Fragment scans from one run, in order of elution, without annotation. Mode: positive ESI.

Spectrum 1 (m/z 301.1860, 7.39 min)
<m_z>145.102 149.136 133.102 163.086 91.061 109.099 81.074 185.140 255.214 123.120 167.084 107.086 147.124 129.073</m_z>
<abundance>1.000 0.997 0.976 0.882 0.786 0.774 0.721 0.700 0.647 0.594 0.509 0.498 0.488 0.467</abundance>

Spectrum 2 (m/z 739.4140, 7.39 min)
<m_z>721.415 722.419 253.194 579.319 739.406 147.065 271.205 663.368 254.197 580.327 395.297 129.054 85.031 271.222</m_z>
<abundance>1.000 0.443 0.321 0.304 0.193 0.175 0.162 0.117 0.098 0.094 0.088 0.081 0.060 0.047</abundance>

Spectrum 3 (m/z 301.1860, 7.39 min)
<m_z>81.071 131.096 145.063 255.161 131.088 156.094 106.037 161.095 173.102 227.149 170.084 177.094 147.083 167.086</m_z>
<abundance>1.000 0.914 0.900 0.829 0.814 0.757 0.700 0.557 0.557 0.543 0.529 0.529 0.514 0.500</abundance>

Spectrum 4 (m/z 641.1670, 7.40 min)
<m_z>189.076 129.061 453.118 519.156 519.137 129.051 497.170 165.087 284.729 267.097 535.302 313.082 519.091 408.297</m_z>
<abundance>1.000 0.588 0.520 0.460 0.328 0.303 0.253 0.222 0.222 0.217 0.217 0.211 0.211 0.206</abundance>

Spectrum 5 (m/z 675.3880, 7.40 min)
<m_z>576.054 152.081 606.668 304.202 634.164 291.160 135.123 81.070 243.142 105.069 133.087 515.298 573.424 120.092</m_z>
<abundance>1.000 0.694 0.694 0.600 0.577 0.506 0.471 0.400 0.388 0.377 0.377 0.377 0.377 0.353</abundance>

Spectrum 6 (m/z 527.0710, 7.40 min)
<m_z>468.231 59.048 462.311 463.266 401.203 468.245 369.972 486.295 273.990 166.098 398.204 446.234 214.049 436.208</m_z>
<abundance>1.000 0.899 0.580 0.531 0.442 0.433 0.423 0.403 0.393 0.374 0.354 0.354 0.324 0.324</abundance>

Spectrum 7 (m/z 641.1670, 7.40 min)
<m_z>189.075 519.157 130.058 332.090 453.119 519.133 129.053 223.134 89.063 582.158 563.336 454.125 623.278 504.132</m_z>
<abundance>1.000 0.846 0.776 0.708 0.661 0.409 0.395 0.368 0.347 0.307 0.300 0.279 0.279 0.266</abundance>

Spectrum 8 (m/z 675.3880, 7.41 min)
<m_z>675.379 491.284 615.172 203.058 628.256 287.167 618.374 640.309 167.096 205.152 553.103 495.026 237.114 349.246</m_z>
<abundance>1.000 0.159 0.076 0.071 0.071 0.067 0.062 0.062 0.061 0.061 0.061 0.051 0.047 0.046</abundance>

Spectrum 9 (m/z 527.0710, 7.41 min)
<m_z>450.221 323.175 468.235 145.107 351.180 487.271 468.252 117.088 200.212 487.099 351.109 489.777 485.295 485.352</m_z>
<abundance>1.000 0.932 0.904 0.830 0.805 0.792 0.778 0.715 0.638 0.638 0.587 0.562 0.549 0.549</abundance>

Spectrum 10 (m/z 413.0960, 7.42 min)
<m_z>297.042 149.023 189.057 373.197 298.045 355.083 207.066 332.219 281.035 355.192 327.150 105.034 105.075 83.017</m_z>
<abundance>1.000 0.534 0.422 0.192 0.183 0.179 0.134 0.126 0.081 0.074 0.056 0.056 0.051 0.046</abundance>

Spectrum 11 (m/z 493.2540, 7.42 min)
<m_z>453.107 431.249 349.204 436.135 113.062 326.183 249.123 373.327 412.253 431.162 301.162 149.027 282.193 365.220</m_z>
<abundance>1.000 0.942 0.812 0.682 0.670 0.612 0.600 0.553 0.518 0.494 0.471 0.459 0.447 0.447</abundance>

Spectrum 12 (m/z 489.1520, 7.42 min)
<m_z>207.070 265.106 207.059 355.080 189.052 149.020 265.119 297.032 149.029 189.061 355.100 413.138 266.110 471.163</m_z>
<abundance>1.000 0.903 0.808 0.789 0.298 0.266 0.240 0.223 0.195 0.195 0.188 0.178 0.177 0.167</abundance>

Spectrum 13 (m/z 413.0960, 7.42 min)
<m_z>297.042 149.022 149.030 373.195 355.080 189.057 357.116 207.068 372.185 282.195 332.222 327.155 253.196 355.194</m_z>
<abundance>1.000 0.508 0.247 0.226 0.215 0.208 0.122 0.112 0.102 0.092 0.088 0.077 0.076 0.065</abundance>

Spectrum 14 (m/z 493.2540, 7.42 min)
<m_z>453.082 437.135 453.111 368.118 227.195 196.108 394.206 436.137 133.083 155.068 407.236 136.048 385.192 415.268</m_z>
<abundance>1.000 0.510 0.273 0.255 0.228 0.223 0.219 0.210 0.201 0.187 0.173 0.169 0.169 0.169</abundance>

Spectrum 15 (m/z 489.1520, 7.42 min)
<m_z>207.066 355.085 149.026 297.043 265.108 189.052 265.118 471.254 413.118 471.168 247.099 93.079 266.123 472.236</m_z>
<abundance>1.000 0.550 0.453 0.444 0.380 0.291 0.194 0.191 0.135 0.135 0.123 0.113 0.108 0.107</abundance>

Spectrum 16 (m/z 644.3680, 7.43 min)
<m_z>626.382 471.159 626.405 559.279 134.062 173.072 636.839 133.086 489.263 608.354 627.378 265.101 453.155 132.105</m_z>
<abundance>1.000 0.775 0.749 0.720 0.677 0.575 0.471 0.386 0.369 0.361 0.343 0.326 0.326 0.317</abundance>

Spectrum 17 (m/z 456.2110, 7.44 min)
<m_z>311.199 142.047 438.227 394.238 269.035 337.172 439.224 351.140 438.208 187.159 327.186 291.199 119.087 439.293</m_z>
<abundance>1.000 0.941 0.757 0.288 0.212 0.189 0.170 0.168 0.141 0.135 0.130 0.127 0.125 0.113</abundance>

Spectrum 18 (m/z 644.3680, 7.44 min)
<m_z>626.381 627.404 627.319 177.065 354.223 149.022 409.937 274.155 355.079 269.164 362.079 421.152 265.118 627.371</m_z>
<abundance>1.000 0.453 0.268 0.247 0.243 0.222 0.202 0.181 0.181 0.177 0.177 0.173 0.169 0.160</abundance>

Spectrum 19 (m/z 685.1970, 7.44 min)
<m_z>585.350 171.054 398.277 313.130 99.047 667.237 505.225 470.826 586.367 320.189 487.997 423.081 115.093 426.181</m_z>
<abundance>1.000 0.635 0.460 0.429 0.333 0.333 0.294 0.286 0.278 0.270 0.270 0.262 0.254 0.254</abundance>

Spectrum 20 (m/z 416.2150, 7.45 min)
<m_z>271.207 251.179 213.165 135.044 297.184 197.136 253.194 269.191 398.241 159.118 272.208 102.054 120.066 279.173</m_z>
<abundance>1.000 0.289 0.257 0.219 0.209 0.197 0.175 0.168 0.168 0.165 0.152 0.138 0.138 0.135</abundance>

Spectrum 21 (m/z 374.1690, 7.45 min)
<m_z>333.170 147.084 255.137 307.150 199.078 255.150 175.126 334.174 209.129 317.170 159.083 159.117 256.141 161.144</m_z>
<abundance>1.000 0.539 0.492 0.484 0.349 0.341 0.315 0.296 0.274 0.247 0.176 0.172 0.161 0.139</abundance>

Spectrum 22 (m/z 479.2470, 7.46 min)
<m_z>438.227 439.228 251.191 356.227 394.223 250.173 319.194 139.080 462.201 189.135 308.127 337.182 391.289 462.172</m_z>
<abundance>1.000 0.681 0.545 0.303 0.295 0.288 0.288 0.280 0.273 0.265 0.258 0.250 0.250 0.250</abundance>

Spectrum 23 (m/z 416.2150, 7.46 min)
<m_z>271.207 251.182 269.192 197.136 120.065 175.113 213.168 272.211 297.186 135.044 159.116 157.105 253.196 251.174</m_z>
<abundance>1.000 0.365 0.327 0.286 0.213 0.187 0.176 0.164 0.151 0.150 0.144 0.135 0.132 0.126</abundance>

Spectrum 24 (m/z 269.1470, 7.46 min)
<m_z>252.179 213.156 212.140 250.170 226.162 107.091 210.129 152.159 225.153 241.190 197.109 236.146 237.153 209.122</m_z>
<abundance>1.000 0.712 0.354 0.354 0.327 0.314 0.287 0.265 0.251 0.239 0.238 0.238 0.233 0.211</abundance>

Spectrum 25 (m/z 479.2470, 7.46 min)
<m_z>479.249 438.226 439.241 246.207 461.266 403.265 439.224 443.313 163.085 448.233 329.148 397.199 298.100 233.122</m_z>
<abundance>1.000 0.378 0.179 0.158 0.126 0.114 0.095 0.095 0.092 0.090 0.087 0.087 0.085 0.082</abundance>

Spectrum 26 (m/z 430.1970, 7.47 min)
<m_z>269.152 225.163 269.162 253.192 265.163 413.311 283.173 384.223 223.150 312.166 271.209 253.205 242.167 284.268</m_z>
<abundance>1.000 0.747 0.694 0.661 0.612 0.561 0.472 0.458 0.454 0.404 0.361 0.346 0.334 0.322</abundance>

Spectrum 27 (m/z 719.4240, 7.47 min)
<m_z>601.372 619.389 469.331 602.382 620.385 451.320 205.160 451.344 701.437 175.148 231.139 393.282 433.304 433.323</m_z>
<abundance>1.000 0.583 0.187 0.174 0.113 0.081 0.079 0.078 0.075 0.072 0.070 0.060 0.060 0.059</abundance>

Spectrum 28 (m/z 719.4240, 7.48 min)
<m_z>601.373 619.385 602.378 620.384 601.392 451.327 602.411 223.175 452.327 433.311 469.348 561.335 469.332 583.358</m_z>
<abundance>1.000 0.622 0.605 0.353 0.240 0.226 0.154 0.124 0.113 0.104 0.102 0.094 0.093 0.082</abundance>

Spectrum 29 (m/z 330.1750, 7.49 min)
<m_z>161.134 189.130 105.071 211.150 162.142 189.121 272.169 98.989 330.178 161.143 133.102 143.090 211.134 133.063</m_z>
<abundance>1.000 0.864 0.614 0.344 0.292 0.274 0.269 0.251 0.161 0.152 0.147 0.140 0.135 0.122</abundance>

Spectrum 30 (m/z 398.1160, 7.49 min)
<m_z>235.132 327.141 159.116 358.132 157.102 175.114 357.205 281.129 235.144 189.126 191.151 207.139 133.105 203.107</m_z>
<abundance>1.000 0.417 0.337 0.335 0.299 0.298 0.292 0.225 0.204 0.204 0.185 0.167 0.147 0.144</abundance>

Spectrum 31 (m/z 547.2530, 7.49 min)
<m_z>305.151 445.201 505.010 430.680 293.151 529.278 115.011 185.047 97.108 371.107 507.238 421.261 245.136 307.201</m_z>
<abundance>1.000 1.000 0.910 0.761 0.672 0.672 0.657 0.567 0.552 0.552 0.537 0.507 0.477 0.477</abundance>

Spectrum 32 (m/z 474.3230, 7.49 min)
<m_z>260.184 302.244 193.047 130.047 231.058 246.170 302.262 287.171 300.214 135.083 173.068 452.136 433.287 305.127</m_z>
<abundance>1.000 0.985 0.619 0.515 0.455 0.418 0.410 0.395 0.366 0.351 0.343 0.343 0.336 0.328</abundance>

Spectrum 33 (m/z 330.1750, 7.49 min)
<m_z>161.133 189.126 105.070 189.137 98.990 312.269 98.984 243.159 211.156 245.131 313.279 84.048 254.149 119.092</m_z>
<abundance>1.000 0.621 0.512 0.220 0.217 0.213 0.147 0.129 0.128 0.115 0.112 0.110 0.094 0.087</abundance>

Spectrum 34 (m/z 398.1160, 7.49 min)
<m_z>235.132 327.145 235.142 281.138 175.118 357.206 157.100 356.191 358.135 327.130 281.151 357.191 191.144 189.126</m_z>
<abundance>1.000 0.879 0.277 0.276 0.272 0.267 0.253 0.215 0.203 0.177 0.170 0.162 0.160 0.155</abundance>

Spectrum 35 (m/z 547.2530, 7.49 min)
<m_z>431.199 220.072 510.812 134.064 420.235 265.104 361.147 530.229 236.140 397.317 476.224 445.227 475.202 384.281</m_z>
<abundance>1.000 0.618 0.573 0.564 0.537 0.473 0.446 0.436 0.400 0.400 0.382 0.364 0.364 0.346</abundance>

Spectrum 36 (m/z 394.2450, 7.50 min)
<m_z>312.197 353.171 313.198 336.194 162.154 354.170 121.101 377.189 254.100 313.216 297.267 173.069 109.106 134.060</m_z>
<abundance>1.000 0.218 0.137 0.123 0.063 0.063 0.057 0.056 0.052 0.050 0.042 0.041 0.037 0.036</abundance>

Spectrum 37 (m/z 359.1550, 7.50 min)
<m_z>313.179 341.172 318.218 185.136 129.024 285.151 318.200 273.181 273.167 157.020 342.173 159.116 314.187 341.192</m_z>
<abundance>1.000 0.270 0.232 0.199 0.171 0.171 0.139 0.137 0.129 0.127 0.127 0.120 0.112 0.112</abundance>

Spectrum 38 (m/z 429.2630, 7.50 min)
<m_z>196.132 388.190 348.224 151.154 412.299 283.172 411.294 269.198 157.106 356.230 213.160 412.275 281.119 302.207</m_z>
<abundance>1.000 0.885 0.672 0.646 0.628 0.575 0.548 0.495 0.469 0.469 0.418 0.398 0.380 0.380</abundance>

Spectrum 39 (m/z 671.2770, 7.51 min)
<m_z>671.283 140.073 287.096 516.234 636.608 133.087 306.064 447.924 575.317 485.264 175.065 255.178 215.140 635.184</m_z>
<abundance>1.000 0.069 0.065 0.064 0.061 0.059 0.056 0.052 0.052 0.050 0.049 0.046 0.038 0.038</abundance>

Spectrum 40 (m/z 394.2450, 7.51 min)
<m_z>312.197 313.209 353.170 354.168 205.101 291.173 183.127 353.191 170.108 171.078 293.147 295.171 336.180 171.125</m_z>
<abundance>1.000 0.245 0.241 0.154 0.048 0.045 0.043 0.042 0.042 0.042 0.041 0.041 0.041 0.040</abundance>

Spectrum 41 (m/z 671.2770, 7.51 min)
<m_z>671.281 177.087 147.082 365.183 107.092 89.065 442.251 662.971 265.109 639.814 653.339 106.071 361.162 147.051</m_z>
<abundance>1.000 0.212 0.171 0.125 0.117 0.100 0.094 0.094 0.092 0.089 0.089 0.087 0.077 0.075</abundance>

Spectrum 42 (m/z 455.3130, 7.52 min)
<m_z>217.160 455.312 437.340 205.154 311.216 438.258 189.165 311.201 175.145 351.139 176.160 437.300 119.088 336.168</m_z>
<abundance>1.000 0.752 0.444 0.354 0.315 0.313 0.289 0.276 0.262 0.254 0.247 0.237 0.232 0.232</abundance>

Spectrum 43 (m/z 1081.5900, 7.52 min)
<m_z>152.075 134.062 623.412 625.424 624.423 627.389 437.349 624.396 430.177 591.216 223.167 453.336 265.180 297.129</m_z>
<abundance>1.000 0.700 0.616 0.606 0.588 0.521 0.298 0.290 0.283 0.278 0.264 0.197 0.193 0.179</abundance>

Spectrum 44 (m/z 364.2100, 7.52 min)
<m_z>259.176 261.186 135.079 346.237 277.104 123.118 177.099 347.202 119.082 177.131 303.200 144.100 81.069 199.102</m_z>
<abundance>1.000 0.507 0.429 0.187 0.182 0.171 0.159 0.144 0.130 0.127 0.121 0.115 0.112 0.107</abundance>

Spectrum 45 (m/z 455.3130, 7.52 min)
<m_z>437.319 142.045 311.200 149.135 217.155 437.355 203.184 143.083 205.157 173.138 205.169 281.966 201.161 255.133</m_z>
<abundance>1.000 0.785 0.723 0.497 0.479 0.478 0.436 0.421 0.386 0.377 0.363 0.359 0.323 0.321</abundance>

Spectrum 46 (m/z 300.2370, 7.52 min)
<m_z>271.237 197.142 131.088 284.231 93.070 185.141 154.077 143.083 259.165 283.221 133.101 157.098 231.098 227.151</m_z>
<abundance>1.000 0.857 0.588 0.501 0.484 0.474 0.454 0.443 0.443 0.443 0.423 0.423 0.423 0.392</abundance>

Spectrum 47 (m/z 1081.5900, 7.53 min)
<m_z>624.424 134.070 625.427 152.074 977.942 813.468 134.059 593.212 885.483 425.363 265.191 223.171 106.067 366.858</m_z>
<abundance>1.000 0.873 0.834 0.812 0.744 0.558 0.476 0.427 0.427 0.403 0.365 0.336 0.302 0.295</abundance>

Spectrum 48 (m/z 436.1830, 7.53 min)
<m_z>337.165 338.166 292.133</m_z>
<abundance>1.000 0.116 0.100</abundance>

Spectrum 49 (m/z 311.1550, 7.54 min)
<m_z>167.108 265.182 209.117 139.111 139.120 266.183 121.100 181.049 209.130 95.089 185.116 168.106 93.069 237.103</m_z>
<abundance>1.000 0.801 0.352 0.167 0.134 0.128 0.084 0.065 0.061 0.058 0.053 0.046 0.045 0.041</abundance>

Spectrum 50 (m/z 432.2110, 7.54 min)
<m_z>267.173 285.189 120.067 414.227 277.158 159.118 287.205 296.172 269.196 295.178 249.163 396.223 171.125 415.230</m_z>
<abundance>1.000 0.840 0.777 0.605 0.574 0.542 0.508 0.493 0.400 0.393 0.370 0.370 0.365 0.325</abundance>

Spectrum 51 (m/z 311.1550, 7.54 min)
<m_z>167.107 265.181 209.117 139.112 121.103 93.072 149.097 210.126 168.114 111.042 266.180 83.052 237.126 111.052</m_z>
<abundance>1.000 0.844 0.318 0.261 0.096 0.081 0.050 0.050 0.048 0.046 0.046 0.039 0.038 0.038</abundance>

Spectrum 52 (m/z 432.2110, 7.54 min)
<m_z>267.179 295.169 277.160 285.185 249.160 249.173 414.226 287.209 273.220 371.223 396.217 102.061 227.147 161.132</m_z>
<abundance>1.000 0.901 0.593 0.476 0.391 0.359 0.316 0.312 0.300 0.284 0.274 0.271 0.265 0.252</abundance>

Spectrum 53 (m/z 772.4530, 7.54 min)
<m_z>152.072 134.065 134.057 772.450 153.071 572.076 561.343 344.192</m_z>
<abundance>1.000 0.256 0.211 0.071 0.051 0.023 0.022 0.021</abundance>

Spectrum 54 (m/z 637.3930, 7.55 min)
<m_z>134.060 152.073 437.249 628.857 472.752 284.213 505.711 562.176 546.787 541.683 577.764 363.446 354.185 308.212</m_z>
<abundance>1.000 0.808 0.096 0.084 0.079 0.074 0.072 0.064 0.057 0.054 0.054 0.050 0.049 0.047</abundance>

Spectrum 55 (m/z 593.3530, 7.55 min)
<m_z>413.304 271.205 431.318 253.199 272.207 355.269 414.320 356.266 209.151 282.192 473.265 256.229 431.293 185.131</m_z>
<abundance>1.000 0.882 0.569 0.296 0.216 0.198 0.155 0.107 0.100 0.083 0.078 0.077 0.068 0.065</abundance>

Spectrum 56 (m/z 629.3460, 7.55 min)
<m_z>167.119 406.310 497.290 473.723 113.061 562.290 431.190 304.159 415.259 474.335 559.311 348.211 493.239 594.301</m_z>
<abundance>1.000 0.656 0.613 0.473 0.452 0.430 0.408 0.376 0.376 0.366 0.366 0.355 0.323 0.323</abundance>

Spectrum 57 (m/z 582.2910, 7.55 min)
<m_z>582.286 418.185 573.811 341.190 333.667 560.301 553.297 543.141 207.104 565.284 205.087 208.101 307.135 522.090</m_z>
<abundance>1.000 0.508 0.375 0.341 0.271 0.271 0.237 0.231 0.225 0.225 0.214 0.208 0.208 0.196</abundance>

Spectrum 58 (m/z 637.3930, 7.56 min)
<m_z>152.071 134.060 469.338 487.352 487.336 620.399 451.322 520.259 591.214 605.336 421.468 406.224 522.778 215.149</m_z>
<abundance>1.000 0.721 0.107 0.074 0.072 0.050 0.040 0.038 0.034 0.028 0.026 0.025 0.023 0.021</abundance>

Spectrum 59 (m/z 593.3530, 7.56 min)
<m_z>271.207 413.305 431.322 414.310 355.266 253.196 272.211 432.322 427.208 254.200 332.237 395.296 413.330 575.322</m_z>
<abundance>1.000 0.550 0.389 0.354 0.226 0.149 0.132 0.122 0.095 0.090 0.081 0.074 0.069 0.067</abundance>

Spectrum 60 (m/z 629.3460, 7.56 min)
<m_z>453.358 550.224 276.086 585.388 548.358 105.036 339.159 593.390 625.944 309.199 89.062 441.283 594.275 224.134</m_z>
<abundance>1.000 0.419 0.324 0.314 0.295 0.267 0.267 0.267 0.267 0.257 0.248 0.248 0.238 0.229</abundance>

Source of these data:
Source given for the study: cover crops
Preparation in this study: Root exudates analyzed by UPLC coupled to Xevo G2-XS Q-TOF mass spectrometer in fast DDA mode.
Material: root exudate
Title: CoverCrop RootExudates LCMS/MS DDA
